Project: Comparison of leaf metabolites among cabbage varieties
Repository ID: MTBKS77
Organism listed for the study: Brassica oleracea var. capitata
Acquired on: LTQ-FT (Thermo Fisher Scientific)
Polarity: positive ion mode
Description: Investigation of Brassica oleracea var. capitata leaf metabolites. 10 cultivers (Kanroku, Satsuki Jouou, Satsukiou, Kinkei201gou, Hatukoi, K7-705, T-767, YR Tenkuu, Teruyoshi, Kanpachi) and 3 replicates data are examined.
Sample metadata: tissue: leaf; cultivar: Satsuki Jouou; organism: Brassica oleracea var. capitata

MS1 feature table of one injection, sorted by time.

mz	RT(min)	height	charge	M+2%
249.206	44.99	1.7e4	-	-
897.628	44.99	1.1e4	-	-
710.472	44.99	8.1e3	-	-
606.385	44.99	7.8e3	-	-
541.281	45.01	3.2e4	-	-
716.534	45.01	1.8e4	-	-
629.193	45.01	1.3e4	-	-
810.454	45.01	9.2e3	-	-
811.403	45.04	2.6e4	-	-
709.447	45.04	1.2e4	-	-
726.345	45.04	9.8e3	-	-
338.341	45.04	8.6e3	-	-
378.049	45.04	8.4e3	-	-
266.232	45.07	2.8e4	-	-
610.272	45.10	2.0e4	-	-
308.000	45.13	2.9e4	-	-
958.647	45.13	1.4e4	-	-
1219.780	45.13	1.3e4	-	-
810.939	45.13	1.1e4	-	-
716.584	45.13	1.0e4	-	-
381.035	45.16	4.1e4	-	-
309.997	45.16	2.0e4	-	-
345.282	45.16	1.3e4	-	-
376.021	45.16	1.2e4	-	-
824.545	45.16	1.1e4	-	-
834.521	45.16	9.0e3	-	-
727.337	45.16	7.5e3	-	-
266.232	45.19	3.3e4	-	-
495.114	45.19	2.2e4	-	-
709.497	45.19	1.0e4	-	-
1140.572	45.19	7.6e3	-	-
235.187	45.19	6.9e3	-	-
308.000	45.22	3.1e4	-	-
618.517	45.22	7.1e3	-	-
382.029	45.25	3.1e4	-	-
595.472	45.25	2.2e4	-	-
716.553	45.25	1.8e4	-	-
537.149	45.25	1.3e4	-	-
708.436	45.25	1.3e4	-	-
696.468	45.25	1.1e4	-	-
469.354	45.28	3.8e4	-	-
359.749	45.28	1.1e4	-	-
223.567	45.31	1.2e4	-	-
1101.633	45.31	1.1e4	-	-
236.177	45.34	9.7e3	-	-
707.493	45.37	9.7e3	-	-
378.018	45.41	1.3e4	-	-
1095.572	45.41	1.1e4	-	-
1125.600	45.41	8.4e3	-	-
376.021	45.44	1.3e4	-	-
1119.766	45.44	8.8e3	-	-
663.455	45.44	7.8e3	-	-
382.029	45.47	2.9e4	-	-
249.206	45.47	1.4e4	-	-
812.419	45.47	1.0e4	-	-
1123.716	45.50	3.3e4	-	-
249.206	45.50	1.5e4	-	-
716.584	45.50	1.0e4	-	-
769.501	45.50	7.9e3	-	-
309.997	45.53	2.4e4	-	-
740.522	45.53	1.1e4	-	-
712.492	45.53	9.8e3	-	-
959.650	45.53	7.7e3	-	-
327.271	45.56	2.3e4	-	-
1102.622	45.56	8.0e3	-	-
672.467	45.56	6.9e3	-	-
724.477	45.59	1.3e4	-	-
376.051	45.59	6.9e3	-	-
1316.742	45.62	1.4e4	-	-
1118.763	45.66	1.3e4	-	-
540.928	45.66	6.8e3	-	-
493.117	45.69	2.3e4	-	-
741.470	45.69	1.4e4	-	-
756.516	45.69	8.9e3	-	-
726.378	45.69	8.9e3	-	-
266.232	45.72	3.0e4	-	-
1118.793	45.72	1.0e4	-	-
716.599	45.72	7.1e3	-	-
1101.614	45.75	1.6e4	-	-
338.341	45.75	1.1e4	-	-
235.165	45.75	1.1e4	-	-
1125.600	45.78	9.6e3	-	-
327.271	45.81	2.4e4	-	-
696.467	45.81	1.3e4	-	-
311.995	45.81	1.3e4	-	-
359.750	45.81	1.2e4	-	-
345.282	45.87	1.5e4	-	-
541.281	45.90	3.5e4	-	-
380.028	45.90	2.6e4	-	-
380.038	45.90	2.2e4	-	-
784.586	45.90	1.5e4	-	-
309.997	45.93	2.4e4	-	-
551.351	45.96	2.9e4	-	-
710.473	45.96	9.8e3	-	-
266.232	45.99	3.0e4	-	-
376.051	45.99	6.9e3	-	-
309.997	46.02	2.4e4	-	-
732.480	46.02	1.3e4	-	-
725.475	46.02	1.2e4	-	-
469.353	46.05	3.1e4	-	-
